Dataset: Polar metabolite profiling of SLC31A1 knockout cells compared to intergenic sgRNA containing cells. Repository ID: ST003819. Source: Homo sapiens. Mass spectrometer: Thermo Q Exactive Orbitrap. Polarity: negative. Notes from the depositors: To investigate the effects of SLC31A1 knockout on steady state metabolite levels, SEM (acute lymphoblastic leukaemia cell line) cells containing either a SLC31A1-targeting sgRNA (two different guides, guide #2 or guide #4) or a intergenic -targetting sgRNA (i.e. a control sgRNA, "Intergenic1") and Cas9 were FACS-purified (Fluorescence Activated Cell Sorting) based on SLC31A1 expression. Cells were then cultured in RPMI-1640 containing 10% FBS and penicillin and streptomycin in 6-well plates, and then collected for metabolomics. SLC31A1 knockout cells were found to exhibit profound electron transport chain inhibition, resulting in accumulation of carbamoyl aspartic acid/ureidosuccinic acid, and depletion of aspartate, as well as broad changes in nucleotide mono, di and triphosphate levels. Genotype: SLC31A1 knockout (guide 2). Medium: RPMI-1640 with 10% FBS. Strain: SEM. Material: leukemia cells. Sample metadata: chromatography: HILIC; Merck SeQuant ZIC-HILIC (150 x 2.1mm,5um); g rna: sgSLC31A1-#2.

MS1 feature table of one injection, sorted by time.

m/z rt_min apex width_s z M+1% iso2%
395.028 11.90 1.9e5 9 - - -
153.947 11.90 1.8e5 36 - - -
438.948 11.90 1.6e5 9 - - -
299.041 11.90 1.2e5 34 - - -
346.992 11.90 1.1e5 7 - - -
268.018 11.90 1.0e5 7 - - -
340.931 11.90 9.0e4 5 - - -
398.968 11.90 8.8e4 28 - - -
367.032 11.90 8.5e4 37 - - -
367.973 11.90 8.4e4 22 - - -
179.020 11.92 1.2e6 13 1 7 -
359.975 11.92 3.2e5 8 - - -
477.069 11.92 1.7e5 16 - - -
427.054 11.92 1.3e5 9 - - -
220.993 11.92 1.0e5 7 - - -
246.062 11.92 9.6e4 12 - - -
170.994 11.92 8.6e4 9 - - -
267.036 11.94 4.0e5 14 - - -
100.988 11.94 2.5e5 12 - - -
397.043 11.94 1.5e5 7 - - -
305.062 11.96 2.1e5 9 - - -
308.073 11.96 2.0e5 8 - - -
321.008 11.96 1.8e5 12 - - -
611.148 11.96 1.4e5 13 - - -
228.921 11.96 1.2e5 21 - - -
228.051 11.96 1.1e5 19 - - -
236.105 11.96 9.5e4 46 - - -
288.036 11.96 9.0e4 19 - - -
617.155 11.98 6.0e5 12 1 17 11
306.015 11.98 4.5e5 9 - - -
88.992 11.98 2.6e5 11 - - -
233.011 11.98 2.4e5 9 - - -
304.000 11.98 1.2e5 8 - - -
186.965 11.98 1.2e5 16 - - -
338.967 11.98 1.2e5 12 - - -
232.010 11.98 1.2e5 22 - - -
322.972 11.98 1.2e5 11 - - -
443.908 11.98 9.5e4 21 - - -
304.996 12.00 3.7e5 9 - - -
128.968 12.00 3.4e5 11 - - -
277.001 12.00 2.9e5 9 - - -
89.010 12.00 2.9e5 8 - - -
86.025 12.00 2.8e5 12 - - -
197.958 12.00 2.7e5 22 - - -
347.920 12.00 2.6e5 16 - - -
588.076 12.00 1.7e5 14 - - -
276.005 12.00 1.2e5 7 - - -
388.949 12.00 9.5e4 6 - - -
510.956 12.00 9.4e4 13 - - -
227.202 12.00 8.4e4 34 - - -
226.932 12.02 1.2e6 8 - - -
154.947 12.02 1.0e6 9 - - -
221.939 12.02 6.8e5 11 - - -
192.962 12.02 5.4e5 14 - - -
132.995 12.02 4.8e5 9 - - -
114.020 12.02 3.6e5 11 - - -
454.872 12.02 2.5e5 9 - - -
272.936 12.02 2.1e5 14 - - -
120.977 12.02 1.9e5 16 - - -
200.952 12.02 1.7e5 11 - - -
114.984 12.02 1.6e5 8 - - -
291.950 12.02 1.4e5 6 - - -
392.924 12.02 1.4e5 15 - - -
312.930 12.02 1.3e5 11 - - -
418.959 12.02 1.2e5 8 - - -
262.025 12.02 1.1e5 11 - - -
156.944 12.02 1.1e5 5 - - -
168.012 12.02 1.0e5 45 - - -
220.025 12.02 1.0e5 16 - - -
384.989 12.02 8.5e4 7 - - -
300.914 12.04 1.1e6 8 - - -
76.970 12.04 9.5e5 12 - - -
269.943 12.04 7.1e5 16 - - -
282.957 12.04 6.1e5 9 - - -
110.970 12.04 5.3e5 14 - - -
263.022 12.04 3.9e5 11 - - -
149.954 12.04 3.3e5 9 - - -
204.980 12.04 3.0e5 8 - - -
264.946 12.04 2.8e5 7 - - -
211.972 12.04 2.5e5 13 - - -
281.961 12.04 2.3e5 6 - - -
232.924 12.04 2.2e5 9 - - -
588.935 12.04 1.7e5 9 - - -
155.947 12.04 1.4e5 8 - - -
191.965 12.04 1.3e5 15 - - -
245.011 12.04 1.3e5 7 - - -
131.999 12.04 1.3e5 9 - - -
227.932 12.04 1.2e5 9 - - -
400.984 12.04 1.0e5 13 - - -
203.983 12.04 1.0e5 7 - - -
228.929 12.04 1.0e5 6 - - -
416.944 12.04 9.2e4 12 - - -
261.006 12.04 8.6e4 7 - - -
209.976 12.06 1.1e6 14 - - -
504.928 12.06 4.8e5 15 1 28 22
594.926 12.06 3.9e5 12 1 31 -
202.941 12.06 2.5e5 15 - - -
312.943 12.06 2.5e5 13 1 27 -
251.962 12.06 2.4e5 14 - - -
616.910 12.06 1.7e5 11 - - -
314.946 12.06 1.5e5 13 - - -
504.944 12.06 1.4e5 15 - - -
391.927 12.06 1.0e5 12 - - -
308.955 12.06 8.9e4 8 - - -
290.947 12.08 1.0e6 15 - - -
138.988 12.08 2.9e5 12 - - -
390.036 12.08 2.4e5 14 - - -
402.925 12.08 2.0e5 12 - - -
402.995 12.08 1.5e5 18 - - -
424.920 12.08 1.4e5 13 - - -
89.011 12.08 1.4e5 15 - - -
424.907 12.08 1.4e5 11 - - -
137.991 12.08 9.5e4 18 - - -
348.917 12.10 1.2e6 16 1 18 11
200.965 12.10 8.7e5 15 1 8 -
198.954 12.10 8.2e5 19 - - -
444.904 12.10 3.9e5 16 1 25 21
88.986 12.10 3.1e5 8 - - -
426.894 12.10 2.4e5 14 - - -
96.960 12.10 1.6e5 5 - - -
213.004 12.10 8.7e4 45 - - -
289.949 12.12 1.2e6 16 1 22 -
391.033 12.12 7.6e5 11 1 13 -
365.931 12.12 6.7e5 16 - - -
271.938 12.12 3.8e5 14 1 24 -
261.073 12.12 1.3e5 13 - - -
442.017 12.14 3.9e5 13 - - -
363.057 12.14 3.6e5 19 1 22 -
185.009 12.14 1.7e5 12 - - -
199.954 12.14 1.2e5 30 - - -
203.020 12.16 3.3e5 11 - - -
243.014 12.16 1.5e5 7 - - -
397.025 12.16 1.1e5 12 - - -
362.993 12.18 2.4e5 131 - - -
138.970 12.18 1.7e5 7 - - -
347.062 12.18 1.7e5 34 - - -
309.964 12.18 1.3e5 13 - - -
208.938 12.18 1.2e5 7 - - -
197.968 12.18 1.2e5 12 - - -
160.025 12.18 1.1e5 18 - - -
399.057 12.18 9.5e4 30 - - -
204.999 12.20 7.7e5 12 1 7 -
108.004 12.20 5.2e5 8 - - -
359.975 12.20 1.3e5 6 - - -
470.901 12.20 8.5e4 18 - - -
351.038 12.22 1.4e6 11 1 15 -
390.981 12.22 9.4e5 15 1 16 8
350.042 12.22 4.4e5 11 - - -
118.942 12.22 3.4e5 12 - - -
389.985 12.22 2.3e5 13 - - -
333.027 12.22 1.6e5 8 - - -
475.002 12.22 1.3e5 11 - - -
166.051 12.22 9.8e4 53 - - -
150.963 12.22 8.6e4 8 - - -
130.998 12.22 8.5e4 20 - - -
492.932 12.24 6.2e5 7 - - -
273.025 12.24 5.7e5 15 1 11 -
252.915 12.24 4.4e5 6 - - -
391.019 12.24 3.7e5 7 - - -
291.036 12.24 3.2e5 56 - - -
373.041 12.24 1.7e5 25 - - -
348.904 12.24 1.4e5 9 - - -
256.236 12.24 1.1e5 78 - - -
270.925 12.24 9.2e4 5 - - -
293.051 12.26 1.4e6 13 1 10 -
173.009 12.26 8.4e5 6 - - -
235.010 12.26 5.0e5 14 - - -
267.036 12.26 4.5e5 12 - - -
138.971 12.26 4.1e5 7 1 14 -
153.990 12.26 4.0e5 14 - - -
245.971 12.26 3.4e5 40 - - -
174.938 12.26 3.2e5 8 - - -
87.009 12.26 3.0e5 14 - - -
194.928 12.26 2.7e5 7 - - -
153.985 12.26 9.9e4 30 - - -
330.892 12.26 8.9e4 5 - - -
233.030 12.28 7.2e5 15 1 14 -
99.009 12.28 4.7e5 13 - - -
170.994 12.28 2.4e5 9 - - -
112.988 12.28 2.0e5 8 - - -
393.068 12.28 1.9e5 13 - - -
159.030 12.28 1.8e5 12 - - -
189.040 12.28 1.3e5 12 - - -
131.035 12.28 1.3e5 13 - - -
449.951 12.28 1.2e5 11 - - -
199.024 12.28 9.3e4 15 - - -
197.964 12.28 8.7e4 18 - - -
338.989 12.30 2.6e5 14 - - -
197.908 12.30 1.7e5 8 - - -
290.968 12.30 1.5e5 11 - - -
329.052 12.30 1.4e5 32 - - -
536.954 12.30 1.2e5 12 - - -
391.052 12.30 1.1e5 29 - - -
317.936 12.30 1.1e5 11 - - -
294.994 12.32 1.3e6 14 1 7 -
191.011 12.32 1.9e5 5 - - -
339.057 12.32 1.4e5 15 - - -
174.013 12.32 1.2e5 5 - - -
142.999 12.32 1.1e5 13 - - -
272.041 12.32 9.4e4 20 - - -
236.105 12.32 9.2e4 22 - - -
381.068 12.32 8.6e4 8 - - -
197.010 12.32 8.3e4 11 - - -
371.975 12.33 6.7e5 12 - - -
87.009 12.33 3.9e5 5 - - -
335.062 12.33 3.6e5 13 - - -
221.030 12.33 3.1e5 12 - - -
208.018 12.33 1.8e5 14 - - -
237.025 12.33 1.7e5 14 - - -
212.989 12.33 8.8e4 9 - - -
481.977 12.35 7.5e5 13 1 11 -
450.948 12.35 4.0e5 12 1 26 -
293.997 12.35 3.6e5 13 - - -
251.470 12.35 2.3e5 13 - - -
142.015 12.35 1.9e5 14 - - -
194.030 12.35 1.7e5 11 - - -
197.967 12.35 1.4e5 41 - - -
262.953 12.35 1.2e5 33 - - -
447.078 12.35 1.0e5 35 - - -
108.004 12.37 6.3e5 9 1 9 -
186.005 12.37 3.8e5 12 - - -
387.057 12.37 1.3e5 36 - - -
313.020 12.37 1.2e5 28 - - -
408.981 12.37 1.0e5 70 - - -
358.956 12.37 9.9e4 23 - - -
244.046 12.39 8.3e5 12 - - -
153.990 12.39 4.6e5 15 - - -
353.073 12.39 2.5e5 18 - - -
407.083 12.39 1.2e5 15 - - -
223.025 12.39 1.1e5 11 - - -
137.036 12.39 9.2e4 110 - - -
328.068 12.41 1.9e5 13 - - -
503.945 12.41 1.6e5 18 - - -
95.014 12.41 1.1e5 41 - - -
280.978 12.41 1.1e5 28 - - -
151.040 12.41 9.6e4 33 - - -
262.057 12.41 9.2e4 12 - - -
197.911 12.43 4.7e5 39 - - -
271.009 12.43 1.1e5 61 - - -
226.036 12.43 1.1e5 16 - - -
197.977 12.45 1.1e6 28 - - -
108.004 12.45 6.6e5 5 1 8 -
154.014 12.45 3.2e5 14 - - -
175.025 12.45 3.1e5 18 - - -
205.035 12.45 2.2e5 16 - - -
153.019 12.45 1.8e5 19 - - -
466.943 12.45 1.3e5 14 - - -
429.068 12.45 1.2e5 25 - - -
102.056 12.45 1.0e5 16 - - -
143.071 12.45 1.0e5 15 - - -
299.005 12.45 9.2e4 14 - - -
254.031 12.45 9.0e4 12 - - -
163.025 12.47 1.4e6 14 1 5 -
229.035 12.47 1.1e6 14 1 11 -
310.988 12.47 6.9e5 12 - - -
388.966 12.47 6.0e5 13 1 16 -
309.992 12.47 2.4e5 11 - - -
343.031 12.47 2.3e5 21 - - -
182.993 12.47 1.8e5 11 - - -
604.071 12.47 1.7e5 11 - - -
267.015 12.47 1.6e5 14 - - -
154.008 12.47 1.4e5 18 - - -
387.969 12.47 1.4e5 11 - - -
297.047 12.47 1.4e5 30 - - -
119.035 12.47 1.2e5 6 - - -
199.024 12.47 1.1e5 21 - - -
428.933 12.47 1.1e5 45 - - -
124.003 12.47 1.0e5 19 - - -
100.040 12.47 8.4e4 18 - - -
249.025 12.49 1.0e6 11 1 8 -
423.078 12.49 1.7e5 19 - - -
359.062 12.49 1.6e5 19 - - -
367.052 12.49 1.1e5 38 - - -
297.025 12.49 9.6e4 38 - - -
177.004 12.51 5.0e5 33 - - -
259.046 12.51 3.7e5 14 - - -
101.024 12.51 3.7e5 15 - - -
321.047 12.53 5.6e5 15 1 17 -
227.020 12.53 2.5e5 29 - - -
277.057 12.53 2.3e5 13 - - -
277.020 12.53 1.5e5 21 - - -
156.004 12.53 1.3e5 35 - - -
397.964 12.55 2.8e5 27 - - -
380.052 12.55 2.3e5 8 - - -
155.035 12.55 1.3e5 26 - - -
349.078 12.55 9.2e4 22 - - -
103.999 12.55 9.1e4 67 - - -
151.004 12.55 8.8e4 19 - - -
381.048 12.57 5.3e5 13 1 17 -
215.020 12.57 4.5e5 13 1 15 -
80.965 12.57 3.2e5 309 - - -
363.038 12.57 2.5e5 18 - - -
790.943 12.57 1.6e5 30 - - -
243.015 12.57 9.5e4 12 - - -
377.073 12.57 9.4e4 14 - - -
197.962 12.57 8.7e4 9 - - -
337.041 12.59 1.0e6 12 1 9 -
198.063 12.59 5.9e5 13 - - -
261.025 12.59 3.8e5 14 - - -
153.948 12.59 2.1e5 20 - - -
213.999 12.59 1.5e5 11 - - -
365.037 12.59 1.4e5 15 - - -
152.997 12.59 1.3e5 34 - - -
93.035 12.59 1.3e5 23 - - -
287.052 12.59 9.6e4 8 - - -
259.009 12.59 9.4e4 8 - - -
394.939 12.59 9.0e4 11 - - -
153.991 12.61 5.5e5 23 - - -
326.061 12.61 3.4e5 9 - - -
181.014 12.61 1.4e5 21 - - -
286.068 12.63 9.6e5 9 - - -
198.060 12.63 7.7e5 26 - - -
319.031 12.63 4.6e5 13 - - -
154.048 12.63 3.7e5 29 - - -
303.036 12.63 3.4e5 41 - - -
396.971 12.63 2.5e5 27 - - -
377.036 12.63 2.2e5 22 - - -
211.025 12.63 1.5e5 27 - - -
300.036 12.63 1.2e5 18 - - -
362.042 12.63 1.0e5 12 - - -
700.055 12.63 9.5e4 6 - - -
351.038 12.65 2.9e5 13 - - -
197.010 12.65 2.7e5 15 - - -
201.981 12.65 1.6e5 66 - - -
417.068 12.65 1.1e5 20 - - -
255.015 12.65 1.1e5 20 - - -
243.062 12.65 9.4e4 8 - - -
133.014 12.67 1.1e6 12 - - -
153.991 12.67 6.2e5 19 - - -
156.004 12.67 1.3e5 38 - - -
325.041 12.67 1.1e5 15 - - -
167.035 12.67 1.0e5 35 - - -
271.046 12.69 1.2e5 21 - - -
123.994 12.69 1.1e5 15 - - -
161.036 12.69 8.7e4 46 - - -
154.994 12.71 2.4e5 47 - - -
197.964 12.71 1.3e5 6 - - -
285.025 12.71 9.9e4 42 - - -
209.010 12.71 9.4e4 14 - - -
257.925 12.71 9.0e4 252 - - -
212.020 12.71 8.4e4 14 - - -
156.996 12.73 3.6e5 43 - - -
297.912 12.73 2.8e5 50 - - -
167.989 12.73 2.6e5 52 - - -
198.010 12.73 1.6e5 30 - - -
792.940 12.73 1.4e5 33 - - -
212.002 12.73 1.3e5 56 - - -
219.051 12.73 9.3e4 9 - - -
305.051 12.74 9.0e5 15 - - -
108.004 12.74 8.6e5 21 - - -
135.986 12.74 6.0e5 50 - - -
124.003 12.74 1.1e5 8 - - -
129.092 12.74 1.1e5 52 - - -
421.063 12.74 1.1e5 33 - - -
366.029 12.74 9.9e4 18 - - -
168.013 12.74 9.8e4 46 - - -
325.933 12.74 8.9e4 48 - - -
275.964 12.76 2.4e5 23 - - -
410.019 12.76 1.5e5 9 - - -
461.903 12.76 9.7e4 27 - - -
181.992 12.76 9.1e4 58 - - -
235.942 12.78 1.4e5 34 - - -
440.945 12.78 1.1e5 13 - - -
117.019 12.80 5.0e5 15 - - -
198.018 12.80 2.3e5 8 - - -
96.004 12.80 2.1e5 40 - - -
427.940 12.80 1.2e5 18 - - -
422.087 12.80 1.2e5 6 - - -
277.959 12.80 1.1e5 33 - - -
283.264 12.80 1.1e5 46 - - -
154.018 12.80 1.0e5 9 - - -
256.236 12.80 9.3e4 21 - - -
385.041 12.82 6.9e5 13 1 15 -
219.968 12.82 5.8e5 41 - - -
259.961 12.82 2.7e5 26 - - -
154.006 12.82 2.7e5 25 - - -
153.978 12.82 8.7e4 19 - - -
299.041 12.82 8.5e4 9 - - -
136.994 12.84 1.1e6 46 1 9 -
153.990 12.84 6.4e5 20 - - -
139.994 12.84 5.8e5 43 - - -
460.900 12.84 4.1e5 48 - - -
125.007 12.84 3.5e5 40 - - -
154.966 12.84 1.7e5 16 - - -
124.998 12.84 1.4e5 33 - - -
124.994 12.84 1.3e5 26 - - -
327.036 12.84 1.3e5 39 - - -
657.890 12.84 9.0e4 22 - - -
152.989 12.86 8.6e5 110 - - -
418.963 12.86 3.3e5 12 - - -
113.024 12.86 1.2e5 9 - - -
283.046 12.86 1.2e5 18 - - -
162.960 12.86 9.6e4 32 - - -
197.994 12.88 1.4e6 16 - - -
108.004 12.88 9.9e5 5 1 11 -
110.991 12.88 9.1e5 53 1 9 -
138.986 12.88 4.6e5 48 1 14 -
122.991 12.88 4.3e5 43 - - -
198.002 12.88 3.8e5 28 - - -
198.066 12.88 1.8e5 9 - - -
